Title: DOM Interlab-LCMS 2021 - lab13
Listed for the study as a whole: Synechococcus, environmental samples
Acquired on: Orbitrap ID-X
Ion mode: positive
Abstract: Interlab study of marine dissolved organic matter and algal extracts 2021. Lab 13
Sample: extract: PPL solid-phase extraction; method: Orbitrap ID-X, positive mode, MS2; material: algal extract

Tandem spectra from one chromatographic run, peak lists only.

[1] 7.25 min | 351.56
{<68.59, 49>  <69.82, 47>  <79.90, 48>  <87.60, 57>  <105.97, 59>  <109.17, 65>  <114.45, 60>  <148.72, 49>  <173.54, 121>  <173.55, 50>  <174.22, 48>  <191.27, 134>  <226.97, 51>  <235.97, 58>  <292.50, 56>  <293.07, 66>  <334.53, 102>  <351.53, 229>  <351.56, 1000>  <351.61, 99>}

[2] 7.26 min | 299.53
{<59.61, 30>  <67.89, 28>  <69.38, 28>  <81.15, 43>  <93.07, 23>  <93.16, 32>  <99.19, 156>  <102.90, 25>  <103.86, 26>  <109.21, 46>  <111.19, 36>  <129.03, 25>  <146.85, 52>  <173.54, 56>  <193.31, 48>  <223.35, 31>  <230.81, 28>  <238.00, 27>  <245.83, 32>  <253.48, 40>  <259.88, 25>  <265.41, 69>  <271.80, 29>  <272.58, 28>  <280.10, 28>  <283.43, 39>  <299.48, 207>  <299.53, 1000>}

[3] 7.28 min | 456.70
{<104.21, 31>  <173.54, 27>  <173.55, 34>  <184.26, 32>  <257.38, 486>  <258.39, 58>  <259.40, 24>  <285.41, 291>  <286.41, 31>  <303.43, 1000>  <304.44, 125>  <394.59, 168>  <395.60, 38>  <411.64, 53>  <421.63, 31>  <422.61, 23>  <439.66, 95>  <440.66, 31>  <456.70, 526>}

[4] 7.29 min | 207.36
{<55.11, 30>  <57.13, 60>  <85.04, 1000>  <89.15, 110>  <103.07, 197>  <121.10, 72>  <126.11, 220>  <144.14, 157>}

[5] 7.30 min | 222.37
{<58.12, 262>  <83.13, 128>  <91.14, 142>  <112.08, 71>  <113.08, 31>  <118.16, 29>  <119.17, 196>  <121.22, 511>  <130.11, 31>  <135.18, 113>  <145.24, 73>  <149.21, 201>  <158.13, 32>  <159.13, 22>  <163.20, 106>  <163.27, 1000>  <173.54, 75>  <178.30, 146>  <180.32, 107>  <181.17, 21>  <204.38, 105>  <205.33, 239>  <222.33, 385>  <222.37, 769>  <222.41, 90>}

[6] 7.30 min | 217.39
{<55.11, 27>  <55.99, 35>  <78.78, 16>  <81.15, 15>  <89.79, 15>  <97.06, 34>  <115.06, 14>  <115.09, 138>  <125.22, 18>  <129.08, 17>  <133.11, 29>  <136.08, 27>  <146.82, 14>  <146.84, 23>  <146.85, 14>  <146.86, 16>  <147.25, 18>  <154.50, 14>  <160.26, 102>  <173.54, 21>  <175.31, 44>  <176.28, 18>  <177.15, 278>  <178.43, 16>  <189.34, 37>  <195.18, 26>  <200.19, 17>  <217.32, 119>  <217.34, 17>  <217.39, 1000>}

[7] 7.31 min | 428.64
{<78.09, 17>  <101.16, 35>  <129.18, 33>  <169.16, 20>  <173.54, 73>  <257.38, 161>  <285.41, 214>  <294.83, 19>  <317.46, 231>  <318.47, 52>  <334.48, 46>  <338.74, 21>  <351.52, 56>  <366.53, 506>  <367.54, 115>  <379.54, 60>  <383.58, 144>  <384.58, 34>  <411.60, 162>  <428.64, 1000>  <428.67, 29>  <428.71, 35>}

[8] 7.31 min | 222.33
{<56.95, 20>  <57.13, 78>  <58.12, 389>  <83.13, 102>  <91.14, 190>  <105.99, 25>  <110.11, 20>  <112.08, 124>  <115.04, 21>  <118.16, 49>  <119.17, 295>  <121.22, 553>  <127.92, 22>  <135.18, 193>  <140.06, 45>  <140.10, 59>  <145.25, 90>  <149.21, 219>  <154.90, 21>  <158.13, 37>  <163.20, 117>  <163.27, 1000>  <178.30, 272>  <180.32, 134>  <185.19, 24>  <204.38, 232>  <205.33, 339>  <222.33, 621>  <222.37, 928>  <222.41, 163>}

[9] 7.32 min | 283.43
{<82.07, 42>  <94.99, 38>  <95.18, 173>  <99.14, 574>  <101.16, 285>  <119.20, 156>  <137.23, 153>  <153.84, 43>  <161.26, 116>  <163.27, 138>  <173.54, 240>  <187.30, 173>  <205.33, 456>  <223.35, 825>  <247.38, 547>  <265.41, 1000>  <265.44, 149>  <283.43, 237>  <283.54, 134>}

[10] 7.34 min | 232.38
{<69.14, 177>  <95.18, 79>  <97.16, 252>  <101.20, 260>  <106.07, 21>  <113.21, 117>  <129.22, 1000>  <155.26, 495>  <157.24, 139>  <165.25, 24>  <197.31, 49>  <215.34, 247>}

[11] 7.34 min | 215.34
{<67.12, 39>  <69.14, 497>  <71.12, 51>  <71.16, 33>  <95.18, 155>  <97.16, 503>  <101.20, 383>  <109.21, 49>  <113.21, 187>  <123.20, 44>  <129.22, 1000>  <133.23, 33>  <137.23, 32>  <155.26, 321>  <157.24, 37>  <165.25, 32>}

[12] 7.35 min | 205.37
{<54.74, 14>  <60.06, 15>  <89.97, 15>  <92.74, 14>  <105.17, 14>  <120.20, 15>  <122.34, 13>  <146.85, 20>  <146.86, 20>  <146.87, 18>  <148.25, 158>  <164.27, 24>  <164.28, 57>  <164.31, 17>  <173.54, 31>  <175.25, 21>  <178.30, 30>  <189.28, 18>  <190.29, 129>  <205.33, 757>  <205.37, 1000>}
